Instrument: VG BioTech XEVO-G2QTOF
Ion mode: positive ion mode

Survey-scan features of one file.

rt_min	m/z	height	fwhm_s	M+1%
12.44	174.125	3.9e2	1	15
12.44	146.981	4.7e2	1	-
12.44	251.187	2.8e2	1	-
12.45	422.301	3.2e2	1	-
12.45	112.089	2.7e2	1	-
12.45	232.014	3.1e2	2	-
12.45	171.147	4.4e2	1	-
12.45	429.234	4.3e2	1	-
12.45	289.145	4.1e2	2	-
12.45	368.300	4.2e2	0	-
12.46	289.143	5.2e2	1	-
12.46	231.098	3.5e2	1	-
12.46	130.158	2.9e2	2	-
12.46	196.063	3.5e2	2	-
12.47	279.091	5.3e2	1	-
12.47	233.077	5.2e2	1	-
12.47	422.311	3.2e2	2	-
12.47	245.119	6.3e2	1	-
12.48	173.079	2.8e2	1	-
12.48	207.162	2.7e2	1	-
12.48	217.105	4.8e2	2	-
12.49	375.220	6.0e2	1	-
12.49	170.096	3.9e2	2	-
12.49	429.243	5.6e2	1	-
12.49	182.193	2.7e2	1	-
12.49	354.279	2.6e2	1	-
12.49	122.927	3.0e2	1	-
12.50	429.237	4.9e2	1	-
12.50	391.283	3.9e2	3	-
12.50	249.207	3.1e2	1	-
12.50	173.079	3.3e2	2	-
12.50	215.126	6.3e2	1	-
12.50	679.443	2.8e2	1	-
12.51	257.137	3.1e2	2	-
12.51	279.092	6.3e2	1	-
12.51	429.238	6.4e2	4	-
12.51	182.191	6.4e2	0	-
12.52	215.121	4.5e2	1	-
12.52	112.087	4.4e2	2	-
12.52	338.340	2.8e2	0	-
12.52	139.915	3.7e2	3	-
12.52	234.015	3.1e2	1	-
12.53	104.105	2.8e2	1	-
12.53	233.079	4.9e2	6	-
12.53	122.924	3.0e2	4	-
12.53	280.250	3.0e2	3	-
12.53	217.106	4.5e2	4	-
12.53	279.088	4.8e2	1	-
12.53	229.145	4.5e2	1	-
12.53	368.303	4.3e2	3	-
12.53	245.115	6.6e2	2	-
12.53	158.096	3.4e2	2	-
12.54	375.222	3.2e2	1	-
12.54	229.141	5.4e2	1	-
12.54	249.206	4.7e2	2	-
12.54	289.138	3.2e2	1	-
12.54	136.020	3.0e2	1	-
12.54	422.301	3.1e2	2	-
12.54	104.108	3.3e2	1	-
12.55	170.094	3.7e2	1	-
12.55	289.141	3.7e2	1	-
12.55	368.306	3.3e2	1	-
12.55	271.975	2.9e2	1	-
12.55	280.097	2.6e2	1	-
12.55	170.097	4.2e2	1	-
12.56	279.096	6.5e2	2	-
12.56	173.080	2.9e2	1	-
12.56	635.416	2.8e2	2	-
12.56	273.164	5.0e2	1	-
12.56	234.018	4.9e2	1	-
12.56	104.105	3.4e2	3	-
12.57	174.127	4.7e2	4	-
12.57	249.202	6.2e2	1	-
12.57	229.139	4.7e2	1	-
12.57	170.094	3.8e2	1	-
12.57	280.248	2.8e2	0	-
12.57	217.101	2.8e2	1	-
12.57	130.159	5.6e2	3	16
12.57	171.149	5.4e2	1	-
12.58	368.302	4.6e2	1	-
12.58	238.028	4.0e2	1	-
12.58	105.954	5.0e2	2	-
12.58	236.030	5.4e2	2	-
12.58	206.021	3.5e2	1	-
12.58	415.277	2.8e2	1	-
12.58	206.018	6.0e2	1	-
12.58	192.987	4.7e2	2	-
12.58	192.984	5.6e2	1	-
12.58	236.026	5.3e2	2	18
12.58	145.984	4.7e2	2	-
12.59	170.095	4.0e2	1	-
12.59	415.282	2.8e2	1	-
12.59	391.289	2.7e2	1	-
12.59	231.098	2.7e2	1	-
12.59	233.079	4.0e2	2	-
12.60	196.064	4.2e2	1	-
12.60	465.339	3.4e2	0	-
12.60	206.016	3.2e2	1	-
12.60	231.102	3.8e2	1	-
12.60	102.127	6.2e2	3	-
12.60	245.115	5.9e2	3	-
12.61	368.300	3.6e2	1	-
12.61	485.306	3.7e2	1	-
12.61	206.019	2.9e2	1	-
12.62	375.213	6.1e2	4	-
12.62	170.097	4.1e2	1	-
12.62	368.297	2.9e2	3	-
12.62	257.136	3.3e2	1	-
12.63	215.126	6.3e2	3	-
12.63	359.245	3.3e2	1	-
12.63	139.912	3.4e2	1	-
12.63	171.151	3.1e2	1	-
12.64	217.107	4.8e2	1	-
12.64	231.099	4.0e2	3	-
12.64	182.191	3.9e2	1	-
12.64	274.172	2.8e2	1	-
12.64	591.385	2.7e2	1	-
12.64	139.916	3.9e2	3	-
12.65	173.078	3.0e2	2	-
12.65	413.261	3.0e2	1	39
12.65	206.883	3.4e2	1	-
12.66	217.104	5.1e2	5	-
12.66	409.269	2.6e2	1	-
12.66	327.194	2.9e2	1	-
12.66	359.240	4.6e2	1	-
12.67	182.190	2.9e2	1	-
12.67	171.148	3.2e2	3	-
12.68	258.897	3.4e2	1	-
12.68	233.079	4.1e2	4	-
12.68	158.095	3.7e2	1	-
12.69	223.877	3.4e2	1	-
12.69	276.873	2.7e2	1	-
12.69	229.141	5.2e2	3	-
12.69	217.105	3.4e2	1	-
12.70	170.097	3.4e2	3	-
12.70	368.297	5.7e2	1	-
12.70	174.128	4.3e2	1	-
12.70	139.914	4.5e2	1	-
12.70	327.194	2.7e2	1	-
12.71	139.917	3.4e2	1	-
12.71	290.847	5.5e2	2	-
12.71	426.825	2.8e2	1	-
12.71	171.149	4.0e2	1	-
12.72	289.141	4.5e2	1	-
12.72	422.301	2.9e2	2	-
12.73	375.211	4.9e2	1	-
12.73	238.199	2.7e2	1	-
12.73	289.136	4.0e2	1	-
12.74	190.911	5.4e2	1	-
12.74	249.204	4.3e2	1	-
12.74	171.150	3.8e2	1	-
12.74	231.104	3.6e2	2	-
12.74	258.900	2.7e2	2	-
12.74	234.018	3.0e2	1	-
12.74	701.410	3.1e2	1	-
12.74	171.146	4.7e2	1	-
12.75	290.847	5.6e2	2	-
12.75	289.141	4.4e2	2	-
12.76	375.224	3.5e2	0	-
12.76	271.192	5.5e2	2	-
12.76	249.204	5.0e2	2	-
12.76	231.099	4.3e2	2	-
12.76	234.022	2.8e2	1	-
12.76	215.127	3.8e2	1	-
12.76	764.536	2.8e2	1	-
12.76	271.188	5.4e2	1	-
12.77	251.180	3.0e2	1	-
12.77	249.210	6.2e2	1	-
12.77	233.085	3.3e2	1	-
12.77	694.494	4.1e2	2	33
12.77	171.150	3.6e2	1	-
12.77	375.216	5.1e2	3	-
12.77	229.140	2.6e2	1	-
12.77	101.070	5.0e2	4	-
12.77	243.882	4.5e2	0	-
12.77	201.979	2.9e2	1	-
12.77	236.025	2.8e2	1	-
12.78	103.955	5.0e2	1	-
12.78	226.012	4.2e2	1	-
12.78	159.007	4.0e2	2	-
12.78	233.079	3.9e2	2	-
12.78	200.029	3.1e2	1	-
12.78	101.965	3.1e2	1	-
12.78	151.035	5.0e2	1	-
12.78	494.815	6.0e2	1	-
12.78	195.123	5.0e2	1	-
12.78	244.025	3.2e2	2	-
12.79	167.521	5.7e2	1	-
12.79	295.879	4.9e2	1	-
12.79	116.069	4.2e2	2	-
12.79	180.970	3.3e2	1	-
12.79	186.017	3.2e2	2	-
12.79	382.928	3.0e2	1	-
12.79	263.894	4.1e2	1	-
12.79	158.096	3.6e2	3	-
12.79	272.901	3.5e2	1	-
12.79	125.986	5.9e2	1	-
12.79	202.996	5.3e2	1	-
12.79	132.532	5.2e2	2	-
12.79	260.886	4.2e2	1	-
